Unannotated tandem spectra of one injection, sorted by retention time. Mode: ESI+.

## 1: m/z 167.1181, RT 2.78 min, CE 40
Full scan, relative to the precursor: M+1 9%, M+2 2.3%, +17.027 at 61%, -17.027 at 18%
56.0505|100
58.0661|276
70.0660|250
72.0816|390
82.0659|122
84.0815|117
98.0970|172
108.0813|105
109.0766|73
110.0605|232
110.0969|329
122.0968|91
124.0760|230
124.1124|153
125.0714|97
150.0914|241
150.1277|81
167.1168|999

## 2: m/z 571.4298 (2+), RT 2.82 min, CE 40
80.0551|79
82.5688|41
83.0866|41
85.1020|115
87.0448|141
89.0605|999
108.0557|42
116.1076|290
117.0917|102
133.0863|493
136.9537|49
177.1125|259
185.3977|47
199.1252|85
221.1393|135
335.2151|44
643.9023|52
1037.7734|58

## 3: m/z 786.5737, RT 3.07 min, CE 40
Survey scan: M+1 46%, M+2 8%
58.0661|999
99.0811|72
116.1074|987

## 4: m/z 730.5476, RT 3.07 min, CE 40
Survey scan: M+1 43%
59.0615|35
60.0818|999

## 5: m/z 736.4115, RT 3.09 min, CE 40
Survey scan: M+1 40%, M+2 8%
58.0661|999
99.0810|55
116.1074|955

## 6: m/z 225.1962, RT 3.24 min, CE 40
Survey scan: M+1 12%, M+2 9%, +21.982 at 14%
58.0661|684
70.0660|277
84.0815|304
98.0971|67
107.0860|69
110.0970|63
111.0810|63
124.1124|152
125.0964|431
139.1114|69
150.1279|83
152.1073|70
164.1436|183
168.1383|484
182.1541|187
207.1855|114
208.1695|116
225.1953|999

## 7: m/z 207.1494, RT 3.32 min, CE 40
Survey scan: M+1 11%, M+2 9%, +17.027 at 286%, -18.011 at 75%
58.0661|98
70.0660|219
84.0815|125
107.0735|109
108.0814|125
122.0604|166
122.0967|109
134.0967|93
138.0914|93
138.1279|157
148.1121|107
150.0916|617
150.1287|113
164.1069|161
165.1019|126
189.1389|87
190.1223|117
207.1483|999

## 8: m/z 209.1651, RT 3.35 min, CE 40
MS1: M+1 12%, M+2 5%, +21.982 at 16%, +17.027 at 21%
56.0504|74
58.0661|127
70.0660|403
84.0815|464
96.0814|90
98.0971|106
108.0813|123
110.0969|209
122.0968|99
124.1124|97
134.0966|84
136.1123|71
140.1071|292
151.1228|96
152.1073|282
152.1270|81
167.1180|75
209.1645|999

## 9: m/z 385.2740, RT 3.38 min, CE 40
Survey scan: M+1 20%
55.0552|183
57.0345|184
67.0551|959
79.0550|834
81.0706|584
91.0549|937
93.0705|642
95.0498|137
95.0862|329
105.0704|508
107.0860|242
117.0701|273
119.0859|298
129.0702|140
131.0858|315
133.1013|145
145.1013|161
385.2730|999

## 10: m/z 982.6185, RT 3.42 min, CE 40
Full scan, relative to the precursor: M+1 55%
99.0811|74
116.1074|999
156.8150|22
340.3257|24
374.9811|23
385.2730|68
707.4699|24
777.9979|27
838.1305|24
915.0604|23

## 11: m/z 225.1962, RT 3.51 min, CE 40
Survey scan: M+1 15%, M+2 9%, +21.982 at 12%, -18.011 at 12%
58.0661|734
70.0660|271
83.0499|65
84.0815|305
98.0971|78
111.0809|66
124.1125|164
125.0965|429
142.1227|65
150.1280|83
152.1071|77
156.1383|74
164.1436|165
168.1384|484
182.1541|190
207.1856|120
208.1694|121
225.1952|999

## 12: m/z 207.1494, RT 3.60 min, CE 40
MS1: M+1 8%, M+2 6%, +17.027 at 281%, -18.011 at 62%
58.0661|91
70.0660|250
84.0815|104
107.0735|107
108.0813|115
122.0604|161
122.0968|115
134.0966|86
138.1279|193
148.1123|100
150.0916|568
150.1286|121
164.1070|164
164.1439|80
165.1018|125
189.1386|90
190.1223|112
207.1482|999

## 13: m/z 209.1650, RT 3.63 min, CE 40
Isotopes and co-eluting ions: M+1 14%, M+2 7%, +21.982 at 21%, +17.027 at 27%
56.0504|95
58.0661|149
70.0660|441
84.0815|448
96.0814|101
98.0969|108
108.0813|128
110.0969|226
122.0968|124
124.1123|89
134.0967|90
136.1122|76
140.1071|310
151.1227|85
152.1073|294
152.1269|78
167.1177|78
209.1644|999

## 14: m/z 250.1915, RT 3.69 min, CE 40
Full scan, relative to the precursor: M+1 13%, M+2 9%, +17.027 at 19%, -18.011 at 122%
70.0659|41
72.0816|36
86.0971|41
97.0766|90
108.0813|66
122.0967|35
124.1124|57
134.0966|48
135.0912|55
136.1121|67
149.1070|39
154.1227|80
164.1180|35
177.1390|40
179.1161|39
206.1537|55
233.1638|52
250.1903|999

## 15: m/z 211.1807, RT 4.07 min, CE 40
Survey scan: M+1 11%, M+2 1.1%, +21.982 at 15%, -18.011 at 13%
56.0505|76
58.0661|339
70.0660|374
84.0815|185
110.0969|151
111.0809|183
124.1124|183
125.0965|399
136.1122|65
140.1071|81
142.1229|84
150.1279|261
154.1228|187
168.1384|437
193.1341|71
193.1699|229
194.1542|204
211.1798|999

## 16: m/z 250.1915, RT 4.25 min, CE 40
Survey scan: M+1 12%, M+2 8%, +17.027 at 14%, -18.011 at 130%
70.0660|38
72.0816|40
86.0971|39
97.0767|89
98.0844|32
107.0736|34
108.0814|57
122.0968|41
124.1124|50
134.0967|50
135.0913|47
136.1123|76
154.1227|66
177.1388|35
193.1313|34
206.1536|47
233.1637|48
250.1905|999

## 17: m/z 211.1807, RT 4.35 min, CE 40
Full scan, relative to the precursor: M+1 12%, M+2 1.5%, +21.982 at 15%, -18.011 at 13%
56.0504|61
58.0661|295
70.0660|353
84.0815|153
107.0859|55
110.0969|132
111.0809|180
124.1124|183
125.0965|408
140.1073|74
142.1230|94
150.1279|221
154.1228|173
168.1385|406
193.1335|77
193.1701|231
194.1538|174
211.1798|999

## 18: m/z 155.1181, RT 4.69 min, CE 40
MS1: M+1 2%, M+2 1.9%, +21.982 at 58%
56.0505|209
57.0583|99
58.0661|358
70.0660|181
83.0611|151
84.0815|93
85.0768|274
95.0861|75
98.0606|387
98.0970|843
99.0637|132
112.1125|142
113.1076|108
126.0917|104
137.1075|651
138.0909|105
138.1277|74
155.1172|999

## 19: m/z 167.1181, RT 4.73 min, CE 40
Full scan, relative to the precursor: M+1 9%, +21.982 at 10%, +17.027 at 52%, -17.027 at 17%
56.0505|105
58.0661|257
70.0660|284
72.0816|391
82.0658|129
84.0815|112
98.0970|182
108.0815|94
109.0845|80
110.0605|244
110.0969|315
122.0967|102
124.0760|264
124.1125|149
125.0712|95
149.1175|77
150.0915|194
167.1166|999

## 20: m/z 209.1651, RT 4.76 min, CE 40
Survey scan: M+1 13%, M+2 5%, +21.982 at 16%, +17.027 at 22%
58.0661|145
70.0660|380
84.0815|445
96.0814|88
98.0971|119
108.0813|131
110.0969|224
122.0968|109
124.1125|92
134.0965|82
138.0916|88
140.1071|274
151.1229|91
152.1073|264
152.1271|79
166.1228|77
167.1179|75
209.1644|999

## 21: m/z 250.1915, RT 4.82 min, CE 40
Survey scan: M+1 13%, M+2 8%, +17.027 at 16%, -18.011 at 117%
58.0661|34
70.0659|46
72.0816|37
86.0972|45
97.0767|81
108.0813|67
122.0969|33
124.1124|50
134.0965|42
135.0912|51
136.1122|67
149.1073|35
154.1227|68
177.1388|35
179.1165|35
206.1531|40
233.1638|53
250.1904|999

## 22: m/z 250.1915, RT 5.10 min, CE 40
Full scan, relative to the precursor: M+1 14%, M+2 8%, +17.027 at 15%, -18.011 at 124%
58.0660|36
70.0660|45
72.0816|37
86.0972|44
97.0766|90
108.0813|60
124.1125|47
134.0967|52
135.0912|53
136.1123|68
154.1228|68
164.1180|36
177.1390|40
179.1163|41
193.1312|39
206.1535|48
233.1636|51
250.1902|999

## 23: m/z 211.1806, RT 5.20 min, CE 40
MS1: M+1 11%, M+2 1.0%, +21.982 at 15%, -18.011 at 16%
56.0505|64
58.0661|331
70.0660|390
84.0815|202
107.0859|61
110.0970|148
111.0810|180
124.1124|196
125.0965|437
140.1072|70
142.1228|100
150.1278|244
154.1228|177
168.1385|427
193.1336|79
193.1702|237
194.1542|203
211.1798|999

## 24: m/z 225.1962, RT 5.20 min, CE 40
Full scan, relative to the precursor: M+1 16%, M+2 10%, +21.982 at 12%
58.0661|693
70.0660|261
84.0815|290
98.0970|67
110.0968|71
122.0967|62
124.1124|145
125.0964|416
139.1111|67
150.1277|80
152.1075|63
156.1385|70
164.1436|182
168.1384|464
182.1541|177
207.1856|116
208.1693|107
225.1952|999

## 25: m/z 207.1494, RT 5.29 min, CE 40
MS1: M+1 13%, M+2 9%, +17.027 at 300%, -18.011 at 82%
58.0661|95
70.0660|228
84.0815|128
107.0736|98
108.0814|127
122.0604|185
122.0968|108
134.0967|103
138.0916|88
138.1280|145
148.1122|105
150.0917|568
150.1288|105
164.1062|162
165.1019|121
189.1386|86
190.1223|119
207.1483|999

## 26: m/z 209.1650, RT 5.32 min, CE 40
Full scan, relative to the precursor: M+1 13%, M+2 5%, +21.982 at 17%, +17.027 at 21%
56.0505|76
58.0661|131
70.0660|415
84.0815|498
96.0814|91
98.0970|106
108.0812|121
110.0969|202
122.0968|114
124.1124|87
134.0966|74
138.0916|75
140.1071|289
151.1228|82
152.1073|297
166.1227|77
167.1178|80
209.1644|999

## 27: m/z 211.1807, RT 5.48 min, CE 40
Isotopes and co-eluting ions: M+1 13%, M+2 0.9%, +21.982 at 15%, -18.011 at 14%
58.0661|312
70.0660|377
72.0816|65
84.0815|184
107.0860|77
110.0969|136
111.0809|193
124.1124|205
125.0965|404
140.1071|73
142.1228|111
150.1279|252
154.1228|194
168.1384|435
193.1337|77
193.1702|230
194.1540|185
211.1798|999

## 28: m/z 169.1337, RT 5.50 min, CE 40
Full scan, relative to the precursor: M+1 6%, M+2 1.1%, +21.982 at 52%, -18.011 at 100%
56.0505|210
57.0583|89
58.0661|380
59.0694|77
70.0660|310
82.0659|110
84.0815|71
85.0767|999
98.0606|131
98.0970|114
99.0923|169
109.0766|90
110.0605|117
111.0922|107
112.0762|423
124.0760|111
151.1231|275
169.1329|810

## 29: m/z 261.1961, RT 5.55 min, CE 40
84.0814|40
134.0966|66
146.0602|39
148.1121|44
149.1059|70
160.0758|146
160.1121|37
161.0839|52
161.1069|47
162.0913|162
185.1075|64
186.1151|999
188.1066|56
201.1386|253
203.1178|41
204.1017|56
204.1524|47
261.1966|712

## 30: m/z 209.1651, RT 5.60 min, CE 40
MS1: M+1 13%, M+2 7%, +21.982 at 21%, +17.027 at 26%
58.0661|129
70.0660|402
84.0815|489
96.0815|88
98.0970|105
108.0813|115
110.0607|77
110.0969|228
122.0967|109
124.1124|103
134.0965|77
138.0917|87
140.1072|302
151.1226|83
152.1074|267
167.1178|81
191.1539|76
209.1644|999

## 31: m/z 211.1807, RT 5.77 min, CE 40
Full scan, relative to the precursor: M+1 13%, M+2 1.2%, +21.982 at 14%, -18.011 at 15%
56.0505|58
58.0661|300
70.0660|359
84.0816|174
107.0861|60
110.0969|141
111.0810|183
124.1124|207
125.0965|435
142.1230|93
150.1279|211
154.1229|178
154.1421|64
168.1385|389
193.1340|70
193.1702|225
194.1541|202
211.1800|999

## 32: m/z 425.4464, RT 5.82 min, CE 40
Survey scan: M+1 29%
57.0709|206
71.0864|118
85.1019|55
186.2217|114
214.2530|107
425.4459|999

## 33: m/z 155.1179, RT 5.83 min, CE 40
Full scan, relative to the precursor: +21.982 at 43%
56.0505|365
57.0583|174
58.0661|553
59.0501|89
70.0660|235
83.0613|109
84.0816|108
85.0768|583
96.0815|91
98.0607|779
98.0970|676
98.9850|77
99.0637|229
113.1079|153
114.1000|108
126.0919|93
137.1073|474
155.1170|999

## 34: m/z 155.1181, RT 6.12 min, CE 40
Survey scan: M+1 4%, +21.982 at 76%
56.0505|183
57.0583|85
58.0661|314
70.0660|154
83.0611|144
84.0815|84
85.0767|291
95.0861|80
98.0607|389
98.0970|783
99.0636|127
112.1125|148
113.1073|112
126.0914|77
137.1074|609
138.0909|103
138.1277|71
155.1172|999

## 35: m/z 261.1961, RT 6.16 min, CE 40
84.0816|38
132.0808|40
134.0966|72
146.0603|43
148.1120|47
149.1056|69
160.0758|141
160.1120|42
161.0840|55
161.1067|41
162.0914|179
185.1073|74
186.1152|999
188.1073|46
201.1386|209
203.1176|41
204.1012|51
261.1967|668

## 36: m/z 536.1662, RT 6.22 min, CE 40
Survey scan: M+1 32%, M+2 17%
73.0476|343
91.0580|321
149.0450|272
167.0555|321
221.0852|37
223.0633|44
225.0431|118
239.0947|75
265.0203|26
266.9991|135
281.0506|229
283.0304|174
297.0820|23
299.0616|999
344.9761|216
359.0284|92
415.0362|218
503.1068|90

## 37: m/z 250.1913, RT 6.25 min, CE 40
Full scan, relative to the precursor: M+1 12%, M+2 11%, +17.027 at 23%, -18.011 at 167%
58.0661|53
70.0660|63
72.0816|48
84.0814|42
97.0767|86
108.0812|76
122.0967|52
124.1123|58
134.0965|54
135.0919|70
136.1122|80
149.1072|52
154.1227|76
164.1186|61
193.1315|46
206.1534|60
233.1629|53
250.1899|999

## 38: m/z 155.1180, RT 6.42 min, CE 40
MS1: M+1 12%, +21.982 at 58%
56.0505|235
57.0583|106
58.0661|368
70.0660|189
83.0611|142
84.0815|117
85.0767|351
95.0860|80
98.0606|454
98.0970|824
99.0636|124
112.1125|143
113.1072|106
126.0916|83
137.1074|631
138.0908|98
138.1274|72
155.1172|999

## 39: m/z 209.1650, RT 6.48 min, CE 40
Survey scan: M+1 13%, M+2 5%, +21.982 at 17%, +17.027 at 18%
56.0505|69
58.0661|127
70.0660|407
84.0815|481
96.0814|82
98.0970|115
108.0812|121
110.0969|232
122.0968|106
124.1124|93
134.0965|78
136.1122|72
138.0916|78
140.1071|309
151.1228|89
152.1073|275
167.1178|72
209.1644|999

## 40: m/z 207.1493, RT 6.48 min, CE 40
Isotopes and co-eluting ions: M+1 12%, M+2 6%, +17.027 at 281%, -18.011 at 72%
58.0661|107
70.0660|226
84.0815|129
107.0735|107
108.0813|127
122.0605|142
122.0968|91
134.0965|91
138.0915|91
138.1279|157
148.1120|94
150.0916|501
150.1288|102
164.1070|155
165.1018|112
189.1388|99
190.1227|126
207.1483|999

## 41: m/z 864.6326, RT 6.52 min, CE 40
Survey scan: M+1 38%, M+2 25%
67.0551|37
81.0706|28
95.0860|24
99.0810|77
116.1074|999
603.5353|23
604.5381|136

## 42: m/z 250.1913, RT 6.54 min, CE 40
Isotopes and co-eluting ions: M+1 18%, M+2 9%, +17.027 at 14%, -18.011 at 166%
58.0661|43
70.0660|51
72.0816|47
97.0766|114
108.0813|73
122.0968|47
124.1124|59
134.0967|48
135.0919|66
136.1122|94
149.1071|45
154.1228|78
164.1187|45
177.1388|57
179.1181|39
206.1532|50
233.1636|50
250.1901|999

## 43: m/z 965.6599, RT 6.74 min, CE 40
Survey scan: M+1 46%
99.0810|71
102.0554|25
116.1074|999
184.0732|35
651.5355|79

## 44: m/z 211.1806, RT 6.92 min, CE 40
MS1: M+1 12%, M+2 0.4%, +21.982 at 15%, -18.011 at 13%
58.0661|325
70.0660|350
72.0817|61
84.0815|179
107.0860|67
110.0968|166
111.0809|186
124.1123|170
125.0964|398
140.1071|65
142.1229|90
150.1278|248
154.1227|188
168.1384|418
193.1337|92
193.1701|256
194.1539|174
211.1799|999

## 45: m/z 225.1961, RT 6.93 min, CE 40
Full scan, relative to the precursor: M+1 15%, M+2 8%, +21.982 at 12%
58.0661|670
70.0660|263
83.0499|61
84.0815|286
98.0970|66
122.0967|59
124.1123|156
125.0964|432
139.1111|65
150.1279|80
152.1073|78
156.1384|68
164.1434|171
168.1383|467
182.1541|208
207.1856|123
208.1692|114
225.1953|999

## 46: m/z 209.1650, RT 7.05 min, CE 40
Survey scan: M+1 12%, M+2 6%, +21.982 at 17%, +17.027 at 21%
56.0505|69
58.0661|142
70.0660|444
84.0815|471
94.0657|70
96.0814|88
98.0970|122
108.0812|128
110.0969|220
122.0967|113
124.1124|105
134.0964|81
138.0915|76
140.1071|309
151.1228|96
152.1072|285
167.1178|75
209.1644|999

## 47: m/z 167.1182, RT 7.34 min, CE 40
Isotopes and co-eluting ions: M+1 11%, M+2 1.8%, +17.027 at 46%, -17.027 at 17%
56.0505|94
58.0661|288
70.0660|300
72.0817|429
82.0659|141
84.0815|142
98.0970|179
108.0814|106
109.0847|81
110.0606|269
110.0970|326
122.0969|92
124.0761|258
124.1125|160
125.0713|90
149.1174|97
150.0915|190
167.1165|999

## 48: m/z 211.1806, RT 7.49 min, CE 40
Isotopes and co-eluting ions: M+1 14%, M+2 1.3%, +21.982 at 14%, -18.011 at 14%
56.0504|66
58.0661|302
70.0660|350
84.0815|164
110.0969|150
111.0809|195
124.1124|197
125.0965|394
140.1072|65
142.1229|91
150.1279|210
154.1229|159
154.1423|60
168.1384|397
193.1337|81
193.1701|258
194.1542|199
211.1798|999

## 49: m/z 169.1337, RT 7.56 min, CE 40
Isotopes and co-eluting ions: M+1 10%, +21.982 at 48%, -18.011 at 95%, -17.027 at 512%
56.0505|214
57.0583|91
58.0661|365
59.0694|78
70.0660|283
82.0659|91
85.0767|999
98.0606|140
98.0971|102
99.0923|163
109.0765|81
110.0605|115
111.0922|118
112.0762|414
124.0760|121
127.0868|67
151.1231|289
169.1329|798

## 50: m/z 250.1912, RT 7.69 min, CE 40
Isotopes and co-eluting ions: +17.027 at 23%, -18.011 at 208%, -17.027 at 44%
58.0661|56
70.0660|53
72.0816|48
84.0814|43
97.0766|105
108.0813|70
124.1120|49
134.0967|70
135.0919|81
136.1122|76
149.1072|50
154.1227|84
164.1174|54
177.1386|57
193.1317|44
206.1529|51
233.1625|53
250.1900|999

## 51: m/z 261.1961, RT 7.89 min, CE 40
132.0811|41
134.0966|56
148.1120|48
149.1054|68
149.1159|50
160.0758|135
160.1117|43
161.0839|57
161.1063|40
162.0914|175
178.1342|37
185.1072|53
186.1152|999
188.1068|42
201.1387|213
204.1015|52
204.1528|43
261.1968|646

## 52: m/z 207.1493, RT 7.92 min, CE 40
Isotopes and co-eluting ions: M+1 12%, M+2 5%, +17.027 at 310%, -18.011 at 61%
58.0661|85
70.0660|215
84.0815|113
107.0736|104
108.0813|112
121.0892|77
122.0604|155
122.0968|105
134.0966|81
138.1279|161
148.1122|110
150.0916|498
150.1286|104
164.1071|158
165.1019|110
189.1388|92
190.1222|112
207.1485|999

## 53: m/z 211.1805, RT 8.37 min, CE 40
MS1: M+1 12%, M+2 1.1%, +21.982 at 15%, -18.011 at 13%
58.0661|290
70.0660|330
84.0815|165
107.0859|64
110.0969|138
111.0809|187
124.1124|170
125.0964|413
136.1122|64
140.1074|63
142.1228|86
150.1279|226
154.1228|171
168.1384|438
193.1335|74
193.1701|256
194.1540|179
211.1800|999

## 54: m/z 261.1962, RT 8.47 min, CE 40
134.0965|61
146.0600|46
148.1121|47
149.1057|68
160.0758|147
160.1121|39
161.0837|58
161.1064|41
162.0913|183
178.1346|38
185.1077|56
186.1151|999
188.1068|58
201.1386|236
203.1173|43
204.1012|56
204.1532|44
261.1966|656

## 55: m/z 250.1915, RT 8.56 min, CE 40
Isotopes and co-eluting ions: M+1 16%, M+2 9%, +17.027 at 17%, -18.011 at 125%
58.0661|40
70.0660|41
86.0972|48
97.0766|96
108.0812|65
122.0968|41
124.1125|44
134.0966|51
135.0911|52
136.1122|72
149.1070|39
154.1227|72
164.1176|37
177.1386|45
179.1162|38
206.1537|55
233.1638|51
250.1901|999

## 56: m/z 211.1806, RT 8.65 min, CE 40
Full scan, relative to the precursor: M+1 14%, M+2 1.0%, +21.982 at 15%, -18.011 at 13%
58.0661|293
70.0660|348
84.0815|181
107.0860|71
110.0969|145
111.0808|173
124.1124|169
125.0964|382
136.1121|61
140.1071|64
142.1229|92
150.1278|240
154.1227|170
168.1384|425
193.1335|77
193.1701|246
194.1539|193
211.1799|999

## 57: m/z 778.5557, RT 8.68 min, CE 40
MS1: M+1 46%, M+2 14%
58.0661|999
99.0810|62
116.1074|941

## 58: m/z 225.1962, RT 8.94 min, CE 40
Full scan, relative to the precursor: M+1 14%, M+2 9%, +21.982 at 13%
58.0661|691
70.0660|267
84.0815|275
98.0970|71
110.0968|63
111.0809|63
124.1124|144
125.0965|421
139.1112|58
150.1279|79
152.1071|55
156.1386|67
164.1435|158
168.1384|446
182.1540|178
207.1855|129
208.1689|107
225.1952|999

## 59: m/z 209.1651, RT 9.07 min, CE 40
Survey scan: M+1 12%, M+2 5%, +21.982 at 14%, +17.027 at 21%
56.0505|70
58.0661|126
70.0660|385
84.0815|446
96.0814|71
98.0971|115
108.0812|131
110.0969|200
122.0967|102
124.1123|88
134.0966|79
138.0916|85
140.1071|279
151.1228|91
152.1073|267
167.1181|76
191.1542|72
209.1645|999

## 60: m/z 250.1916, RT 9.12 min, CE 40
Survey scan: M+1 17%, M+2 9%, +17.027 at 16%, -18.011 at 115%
70.0660|41
72.0816|43
86.0972|44
97.0767|95
108.0813|68
122.0971|37
124.1125|53
134.0967|47
135.0911|53
136.1123|71
149.1072|39
154.1229|72
177.1389|41
179.1165|42
193.1307|38
206.1532|55
233.1633|59
250.1904|999

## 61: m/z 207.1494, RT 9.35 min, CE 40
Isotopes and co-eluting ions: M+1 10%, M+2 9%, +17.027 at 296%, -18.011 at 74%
58.0661|90
70.0660|206
84.0816|119
107.0736|104
108.0813|113
122.0604|168
122.0969|106
134.0968|89
138.0915|80
138.1279|153
148.1122|100
150.0917|560
150.1288|99
164.1069|159
165.1018|106
189.1388|89
190.1221|104
207.1483|999

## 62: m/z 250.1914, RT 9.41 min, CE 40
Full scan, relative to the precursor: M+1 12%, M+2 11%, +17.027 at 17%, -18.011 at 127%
70.0660|50
72.0816|46
97.0766|110
107.0735|39
108.0814|63
122.0968|44
124.1124|58
134.0966|50
135.0910|55
136.1122|88
154.1228|83
164.1177|47
177.1387|41
179.1162|43
206.1534|60
207.1614|46
233.1644|65
250.1900|999

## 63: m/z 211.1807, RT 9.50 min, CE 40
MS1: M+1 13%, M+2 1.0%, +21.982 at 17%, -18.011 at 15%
56.0505|72
58.0661|332
70.0660|365
84.0815|179
107.0861|75
110.0969|138
111.0809|208
124.1124|199
125.0964|440
140.1074|69
142.1228|102
150.1279|252
154.1228|194
168.1384|443
193.1336|81
193.1701|244
194.1540|187
211.1797|999

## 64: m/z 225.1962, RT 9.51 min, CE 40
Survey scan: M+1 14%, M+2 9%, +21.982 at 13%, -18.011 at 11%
58.0661|725
70.0660|284
81.0707|68
84.0815|313
98.0970|73
107.0861|75
110.0969|79
124.1124|185
125.0964|489
150.1278|95
152.1071|80
156.1385|96
164.1435|193
168.1383|503
182.1541|196
207.1853|134
208.1690|122
225.1952|999

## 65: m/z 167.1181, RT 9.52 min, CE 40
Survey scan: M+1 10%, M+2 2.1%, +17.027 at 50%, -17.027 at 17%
56.0505|110
58.0661|301
70.0660|279
72.0816|370
82.0659|122
84.0815|121
85.0767|75
98.0970|185
108.0814|99
110.0606|257
110.0969|351
122.0968|95
124.0761|259
124.1124|144
125.0711|90
149.1174|94
150.0914|194
167.1166|999

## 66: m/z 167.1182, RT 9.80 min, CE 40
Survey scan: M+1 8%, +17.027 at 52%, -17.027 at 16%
56.0505|110
58.0661|304
70.0660|292
72.0816|418
82.0659|143
84.0815|148
85.0767|82
98.0970|189
108.0814|101
110.0605|266
110.0969|338
122.0967|80
124.0760|262
124.1124|165
125.0713|97
149.1177|79
150.0914|182
167.1164|999

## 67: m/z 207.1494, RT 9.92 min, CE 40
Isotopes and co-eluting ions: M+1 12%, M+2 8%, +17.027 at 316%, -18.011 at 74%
58.0661|96
70.0660|224
84.0815|102
107.0735|106
108.0813|106
122.0603|161
122.0969|113
134.0967|79
138.0917|82
138.1279|158
148.1122|85
150.0916|522
150.1286|116
164.1062|148
165.1016|103
189.1387|89
190.1222|112
207.1484|999

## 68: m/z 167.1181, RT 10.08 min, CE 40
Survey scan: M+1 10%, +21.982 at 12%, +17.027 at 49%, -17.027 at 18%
56.0505|93
58.0661|297
70.0660|268
72.0817|398
82.0659|119
84.0815|127
98.0970|167
108.0814|105
109.0766|71
110.0606|248
110.0969|321
122.0968|90
124.0761|221
124.1125|145
125.0713|92
149.1172|97
150.0914|176
167.1168|999

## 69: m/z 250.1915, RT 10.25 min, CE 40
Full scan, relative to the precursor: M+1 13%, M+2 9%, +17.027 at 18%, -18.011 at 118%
70.0659|44
72.0815|40
86.0972|52
97.0766|93
108.0813|65
122.0969|38
124.1125|48
134.0964|55
135.0911|56
136.1122|86
154.1227|77
164.1174|38
177.1390|41
179.1160|35
193.1324|36
206.1531|46
233.1635|57
250.1901|999

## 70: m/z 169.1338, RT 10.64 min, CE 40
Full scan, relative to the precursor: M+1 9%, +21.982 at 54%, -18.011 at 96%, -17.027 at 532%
56.0505|253
57.0583|104
58.0661|418
70.0660|328
82.0659|103
84.0815|74
85.0767|999
98.0606|150
98.0970|111
99.0922|171
109.0765|105
110.0605|128
111.0921|120
112.0762|402
124.0761|126
127.0868|77
151.1231|275
169.1330|882

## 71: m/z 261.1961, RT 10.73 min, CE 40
84.0814|38
132.0810|44
134.0965|64
147.0908|38
148.1121|43
149.1057|65
160.0757|140
160.1113|41
161.0837|59
161.1069|50
162.0914|175
185.1077|55
186.1152|999
188.1070|59
201.1386|221
203.1181|37
204.1010|53
261.1967|689

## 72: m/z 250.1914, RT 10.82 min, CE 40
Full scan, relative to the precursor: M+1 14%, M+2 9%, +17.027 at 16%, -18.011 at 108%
70.0659|41
72.0816|37
86.0970|54
97.0766|85
98.0845|38
108.0814|63
122.0968|39
124.1124|58
134.0968|40
135.0911|51
136.1121|72
154.1228|79
177.1391|37
179.1165|38
193.1326|38
206.1534|53
233.1636|58
250.1903|999

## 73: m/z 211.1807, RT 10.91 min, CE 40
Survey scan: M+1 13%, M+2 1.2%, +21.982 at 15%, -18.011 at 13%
58.0661|333
70.0660|352
84.0815|172
107.0860|67
110.0969|152
111.0809|196
124.1124|192
125.0965|415
136.1122|65
140.1072|72
142.1230|88
150.1279|259
154.1229|178
168.1385|445
193.1335|87
193.1702|266
194.1541|201
211.1799|999

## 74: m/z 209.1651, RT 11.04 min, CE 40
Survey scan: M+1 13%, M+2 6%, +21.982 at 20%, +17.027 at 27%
56.0504|75
58.0661|167
70.0660|431
82.0658|75
84.0815|448
96.0815|86
98.0970|107
108.0813|139
110.0969|205
122.0968|93
124.1123|98
138.0916|86
140.1071|261
151.1227|91
152.1074|274
152.1271|94
167.1179|83
209.1644|999

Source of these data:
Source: Mus musculus
Acquired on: Thermo Q Exactive Plus Orbitrap
Material: heart
Treatment: sham surgery (control)
Method: positive ion mode, reversed phase C18
Time: 8 weeks post-surgery
Genotype: Fgf21 floxed control (wild type)
Sample: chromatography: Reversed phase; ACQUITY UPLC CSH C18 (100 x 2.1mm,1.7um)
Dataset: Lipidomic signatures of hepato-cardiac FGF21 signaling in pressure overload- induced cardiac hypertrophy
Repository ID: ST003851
